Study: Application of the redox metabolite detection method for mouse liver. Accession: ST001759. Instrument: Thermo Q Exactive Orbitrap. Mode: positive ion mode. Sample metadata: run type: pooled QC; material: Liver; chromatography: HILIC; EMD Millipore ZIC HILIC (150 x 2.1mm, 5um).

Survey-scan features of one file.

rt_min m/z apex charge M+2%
17.26 181.122 2.3e4 - -
17.26 100.039 1.9e4 - -
17.26 415.211 1.9e4 - -
17.26 88.112 1.8e4 - -
17.29 238.180 2.9e4 - -
17.29 164.136 2.1e4 - -
17.29 157.028 2.0e4 - -
17.29 174.113 1.7e4 - -
17.31 335.907 2.7e4 - -
17.31 154.123 2.5e4 - -
17.31 208.133 1.9e4 - -
17.31 152.071 1.7e4 - -
17.34 90.055 2.3e4 - -
17.34 162.099 2.0e4 - -
17.34 499.205 1.9e4 - -
17.34 164.107 1.8e4 - -
17.34 175.112 1.8e4 - -
17.34 449.366 1.7e4 - -
17.36 225.196 3.1e4 - -
17.36 75.094 2.6e4 - -
17.36 251.047 2.1e4 - -
17.36 300.897 2.1e4 - -
17.36 212.164 2.0e4 - -
17.36 203.223 2.0e4 - -
17.36 277.180 1.9e4 - -
17.36 172.141 1.6e4 - -
17.39 312.228 2.5e4 - -
17.39 120.102 2.1e4 - -
17.39 200.201 2.1e4 - -
17.39 480.233 2.0e4 - -
17.39 570.456 2.0e4 - -
17.39 144.043 1.7e4 - -
17.39 221.138 1.7e4 - -
17.41 244.190 2.7e4 - -
17.41 476.394 2.0e4 - -
17.41 138.066 1.8e4 - -
17.44 124.076 1.9e4 - -
17.46 311.944 3.8e4 - -
17.46 114.055 2.0e4 - -
17.46 254.175 1.9e4 - -
17.46 112.095 1.7e4 - -
17.49 215.102 2.0e4 - -
17.51 98.984 3.8e4 - -
17.51 104.107 2.2e4 - -
17.51 460.269 1.8e4 - -
17.51 294.206 1.7e4 - -
17.51 220.199 1.6e4 - -
17.54 156.102 2.0e4 - -
17.54 760.217 1.9e4 - -
17.54 133.101 1.7e4 - -
17.56 297.925 2.1e4 - -
17.56 136.076 2.1e4 - -
17.56 125.060 1.6e4 - -
17.59 237.169 2.6e4 - -
17.59 163.112 2.3e4 - -
17.59 223.096 2.3e4 - -
17.59 125.038 2.2e4 - -
17.59 488.300 2.0e4 - -
17.61 300.923 3.1e4 - -
17.61 121.086 2.0e4 - -
17.61 112.076 1.8e4 - -
17.61 268.190 1.8e4 - -
17.61 350.326 1.8e4 - -
17.61 152.071 1.8e4 - -
17.64 280.983 4.5e4 - -
17.64 177.112 2.4e4 - -
17.64 117.102 2.3e4 - -
17.64 230.175 2.2e4 - -
17.64 129.091 2.1e4 - -
17.64 163.079 1.8e4 - -
17.64 480.233 1.8e4 - -
17.66 188.129 2.4e4 - -
17.66 165.091 1.9e4 - -
17.69 162.099 2.3e4 - -
17.69 84.044 2.2e4 - -
17.69 269.004 2.1e4 - -
17.71 98.984 3.4e4 - -
17.71 125.038 1.8e4 - -
17.74 239.102 1.9e4 - -
17.74 180.003 1.9e4 - -
17.74 87.092 1.8e4 - -
17.76 181.939 3.3e4 - -
17.76 164.136 2.1e4 - -
17.76 116.002 2.0e4 - -
17.76 180.102 1.9e4 - -
17.76 163.112 1.8e4 - -
17.79 126.055 9.1e4 - -
17.79 222.965 3.9e4 - -
17.79 222.112 2.7e4 - -
17.79 219.971 1.8e4 - -
17.79 215.103 1.7e4 - -
17.79 96.044 1.7e4 - -
17.79 210.112 1.6e4 - -
17.79 227.200 1.6e4 - -
17.81 492.404 1.6e4 - -
17.84 346.982 3.2e4 - -
17.84 203.053 2.5e4 - -
17.84 162.112 2.2e4 - -
17.84 126.128 2.2e4 - -
17.84 171.959 2.0e4 - -
17.84 127.087 2.0e4 - -
17.84 312.228 1.8e4 - -
17.86 139.050 5.4e4 - -
17.86 98.984 3.6e4 - -
17.86 277.179 2.2e4 - -
17.86 87.044 2.0e4 - -
17.86 312.899 1.9e4 - -
17.86 172.141 1.9e4 - -
17.86 125.037 1.9e4 - -
17.89 351.937 8.2e4 - -
17.89 251.978 2.7e4 - -
17.89 181.122 2.3e4 - -
17.89 182.024 1.8e4 - -
17.89 460.269 1.6e4 - -
17.89 400.254 1.6e4 - -
17.91 274.994 9.8e4 - -
17.91 157.028 2.0e4 - -
17.91 154.123 1.9e4 - -
17.94 177.112 2.4e4 - -
17.94 244.933 2.1e4 - -
17.94 298.922 1.9e4 - -
17.94 200.128 1.6e4 - -
17.97 155.990 2.1e4 - -
17.97 453.902 2.1e4 - -
17.97 269.004 2.0e4 - -
17.97 314.146 1.8e4 - -
17.97 300.201 1.6e4 - -
17.97 239.102 1.6e4 - -
17.99 79.021 2.5e4 - -
17.99 146.081 2.0e4 - -
18.02 403.305 2.4e4 - -
18.02 125.037 2.1e4 - -
18.02 221.074 1.9e4 - -
18.02 376.900 1.6e4 - -
18.02 175.097 1.6e4 - -
18.04 174.001 6.6e4 - -
18.04 257.967 6.2e4 - -
18.04 254.175 2.2e4 - -
18.04 124.041 2.1e4 - -
18.04 260.912 2.1e4 - -
18.04 277.957 1.8e4 - -
18.04 317.149 1.6e4 - -
18.07 98.984 3.8e4 - -
18.07 234.134 1.6e4 - -
18.09 100.039 2.1e4 - -
18.09 309.227 2.0e4 - -
18.09 99.055 1.8e4 - -
18.09 126.128 1.8e4 - -
18.12 221.017 3.8e4 - -
18.12 334.873 2.9e4 - -
18.12 664.462 2.6e4 - -
18.12 297.925 2.3e4 - -
18.12 220.919 2.0e4 - -
18.12 476.198 1.8e4 - -
18.12 322.295 1.7e4 - -
18.12 390.877 1.6e4 - -
18.14 189.149 2.5e4 - -
18.14 413.884 2.4e4 - -
18.14 211.952 1.8e4 - -
18.17 233.967 7.7e4 - -
18.17 151.075 2.4e4 - -
18.17 115.075 2.0e4 - -
18.17 570.456 2.0e4 - -
18.19 375.902 2.6e4 - -
18.19 260.997 1.7e4 - -
18.19 174.112 1.6e4 - -
18.19 300.201 1.6e4 - -
18.22 180.003 2.5e4 - -
18.22 247.227 2.1e4 - -
18.24 139.018 1.3e5 - -
18.24 111.055 2.4e4 - -
18.24 171.959 2.4e4 - -
18.24 297.948 2.1e4 - -
18.24 124.112 1.9e4 - -
18.24 193.122 1.8e4 - -
18.27 297.960 1.1e5 - -
18.27 274.944 9.8e4 - -
18.27 126.055 7.3e4 - -
18.27 250.994 2.7e4 - -
18.27 200.201 2.1e4 - -
18.27 187.096 1.7e4 - -
18.27 234.149 1.7e4 - -
18.27 155.070 1.7e4 - -
18.27 116.016 1.7e4 - -
18.29 256.983 4.3e4 - -
18.29 159.065 2.8e4 - -
18.29 125.038 2.5e4 - -
18.29 293.174 2.1e4 - -
18.29 170.925 2.1e4 - -
18.29 251.070 2.0e4 - -
18.29 482.405 1.9e4 - -
18.29 326.146 1.9e4 - -
18.29 526.431 1.8e4 - -
18.29 416.872 1.7e4 - -
18.29 144.043 1.6e4 - -
18.32 219.983 8.2e4 - -
18.32 215.973 2.7e4 - -
18.32 685.202 2.4e4 - -
18.32 412.850 2.2e4 - -
18.34 112.076 2.1e4 - -
18.37 203.143 1.7e4 - -
18.39 129.091 2.0e4 - -
18.39 374.856 1.9e4 - -
18.39 127.087 1.6e4 - -
18.39 187.180 1.6e4 - -
18.42 139.018 1.2e5 - -
18.42 317.149 2.0e4 - -
18.42 116.002 1.6e4 - -
18.42 158.081 1.6e4 - -
18.44 194.154 2.4e4 - -
18.44 254.175 2.0e4 - -
18.44 88.112 1.8e4 - -
18.44 414.849 1.7e4 - -
18.44 182.024 1.7e4 - -
18.47 422.864 4.4e4 - -
18.47 550.217 2.1e4 - -
18.47 133.101 2.0e4 - -
18.47 448.290 1.8e4 - -
18.47 155.154 1.8e4 - -
18.47 124.076 1.8e4 - -
18.49 230.175 2.4e4 - -
18.49 146.081 2.3e4 - -
18.49 231.159 1.8e4 - -
18.49 539.163 1.7e4 - -
18.52 139.050 5.9e4 - -
18.52 235.154 2.0e4 - -
18.52 239.102 1.9e4 - -
18.52 312.900 1.7e4 - -
18.54 126.055 7.1e4 - -
18.54 180.102 1.7e4 - -
18.57 260.912 2.4e4 - -
18.57 234.149 2.2e4 - -
18.57 121.086 1.9e4 - -
18.57 201.087 1.6e4 - -
18.62 139.050 4.5e4 - -
18.62 438.841 2.9e4 - -
18.62 297.925 2.4e4 - -
18.62 215.164 2.4e4 - -
18.62 191.128 1.9e4 - -
18.62 285.200 1.8e4 - -
18.62 174.113 1.7e4 - -
18.64 273.960 1.0e5 - -
18.64 127.087 1.6e4 - -
18.67 177.112 2.3e4 - -
18.67 121.101 1.6e4 - -
18.69 126.055 8.2e4 - -
18.69 153.066 1.9e4 - -
18.69 256.933 1.8e4 - -
18.69 221.138 1.7e4 - -
18.69 350.326 1.7e4 - -
18.69 150.091 1.6e4 - -
18.69 111.117 1.6e4 - -
18.69 339.131 1.6e4 - -
18.72 214.940 2.6e4 - -
18.72 161.092 2.1e4 - -
18.72 90.055 2.0e4 - -
18.72 278.268 2.0e4 - -
18.72 359.922 1.8e4 - -
18.74 140.107 2.0e4 - -
18.74 440.875 1.8e4 - -
18.74 344.227 1.7e4 - -
18.74 116.016 1.6e4 - -
18.77 139.018 1.1e5 - -
18.77 125.038 1.9e4 - -
18.79 195.983 2.9e4 - -
18.79 87.044 1.9e4 - -
18.79 157.029 1.6e4 - -
18.82 139.050 5.4e4 - -
18.82 360.863 2.1e4 - -
18.82 170.925 2.0e4 - -
18.82 152.107 1.9e4 - -
18.82 175.112 1.8e4 - -
18.82 234.134 1.7e4 - -
18.85 168.138 2.6e4 - -
18.85 144.102 2.2e4 - -
18.85 75.094 1.8e4 - -
18.85 170.154 1.7e4 - -
18.85 200.128 1.6e4 - -
18.87 225.196 2.6e4 - -
18.87 201.160 1.8e4 - -
18.87 178.956 1.6e4 - -
18.90 234.149 2.2e4 - -
18.90 182.009 1.7e4 - -
18.92 74.099 2.8e4 - -
18.92 285.200 2.3e4 - -
18.92 140.959 2.1e4 - -
18.92 100.039 2.0e4 - -
18.92 174.113 2.0e4 - -
18.92 403.305 1.7e4 - -
18.95 89.107 2.4e4 - -
18.95 298.922 2.2e4 - -
18.95 183.138 2.1e4 - -
18.95 198.962 1.9e4 - -
18.95 203.143 1.8e4 - -
18.95 211.952 1.7e4 - -
18.95 278.269 1.6e4 - -
18.95 309.227 1.6e4 - -
18.97 196.967 4.6e4 - -
18.97 251.047 2.2e4 - -
18.97 416.373 1.9e4 - -
18.97 664.462 1.9e4 - -
18.97 151.075 1.8e4 - -
19.00 244.191 2.8e4 - -
19.00 159.138 2.4e4 - -
19.00 300.201 2.2e4 - -
19.00 87.092 1.8e4 - -
19.00 175.132 1.8e4 - -
19.00 412.850 1.7e4 - -
19.00 227.200 1.6e4 - -
19.02 164.107 1.9e4 - -
19.02 298.959 1.7e4 - -
19.02 159.157 1.6e4 - -
19.05 213.185 2.1e4 - -
19.05 539.162 1.9e4 - -
19.05 194.154 1.9e4 - -
19.05 251.978 1.8e4 - -
19.07 187.097 2.4e4 - -
19.07 317.149 2.0e4 - -
19.07 526.431 2.0e4 - -
19.07 187.181 2.0e4 - -
19.07 278.928 2.0e4 - -
19.07 113.071 1.8e4 - -
19.07 159.100 1.7e4 - -
19.10 139.050 4.9e4 - -
19.10 400.856 4.7e4 - -
19.10 98.984 3.9e4 - -
19.10 499.204 1.9e4 - -
19.10 189.149 1.7e4 - -
19.12 139.018 9.6e4 - -
19.12 212.164 2.1e4 - -
19.12 277.179 2.0e4 - -
19.12 237.169 1.9e4 - -
19.12 338.894 1.8e4 - -
19.12 344.887 1.8e4 - -
19.12 392.287 1.6e4 - -
19.15 127.087 2.1e4 - -
19.15 116.016 1.9e4 - -
19.17 163.112 2.6e4 - -
19.17 162.099 2.1e4 - -
19.17 177.112 2.0e4 - -
19.17 152.071 1.7e4 - -
19.20 362.897 8.2e4 - -
19.20 203.053 3.0e4 - -
19.20 89.107 2.4e4 - -
19.20 686.199 2.2e4 - -
19.20 273.167 1.8e4 - -
19.20 327.078 1.8e4 - -
19.20 99.055 1.6e4 - -
19.22 186.912 2.4e4 - -
19.22 200.951 2.3e4 - -
19.22 406.887 1.9e4 - -
19.22 342.861 1.7e4 - -
19.22 179.128 1.7e4 - -
19.22 112.095 1.6e4 - -
19.25 96.044 2.1e4 - -
19.27 202.069 6.3e4 - -
19.27 300.897 4.9e4 - -
19.27 366.868 2.8e4 - -
19.27 340.915 2.6e4 - -
19.27 138.066 1.6e4 - -
19.30 322.879 4.2e4 - -
19.30 261.121 3.0e4 - -
19.30 164.136 2.1e4 - -
19.32 226.936 7.4e4 - -
19.32 240.931 4.9e4 - -
19.32 384.879 2.0e4 - -
19.32 90.055 1.8e4 - -
19.32 155.154 1.6e4 - -
19.35 268.893 1.2e5 - -
19.35 186.944 1.1e5 - -
19.35 126.055 6.6e4 - -
19.35 98.984 4.1e4 - -
19.35 126.091 2.0e4 - -
19.37 280.911 3.2e4 - -
19.37 137.096 2.4e4 - -
19.37 188.942 2.2e4 - -
19.37 88.112 2.0e4 - -
19.37 182.024 2.0e4 - -
19.37 239.128 2.0e4 - -
19.37 146.081 1.8e4 - -
19.37 339.131 1.6e4 - -
19.40 139.050 5.2e4 - -
19.40 284.920 5.1e4 - -
19.40 114.055 2.2e4 - -
19.40 332.005 2.0e4 - -
19.40 195.138 2.0e4 - -
19.40 164.128 1.9e4 - -
19.42 202.933 2.9e4 - -
19.42 128.958 2.6e4 - -
19.42 137.071 2.0e4 - -
19.42 532.384 1.9e4 - -
19.42 150.091 1.7e4 - -
19.42 266.897 1.6e4 - -
19.45 242.914 1.0e5 - -
19.45 450.851 2.0e4 - -
19.45 87.044 1.7e4 - -
19.47 292.908 6.7e4 - -
19.47 126.055 6.3e4 - -
19.47 464.843 4.4e4 - -
19.47 237.169 2.3e4 - -
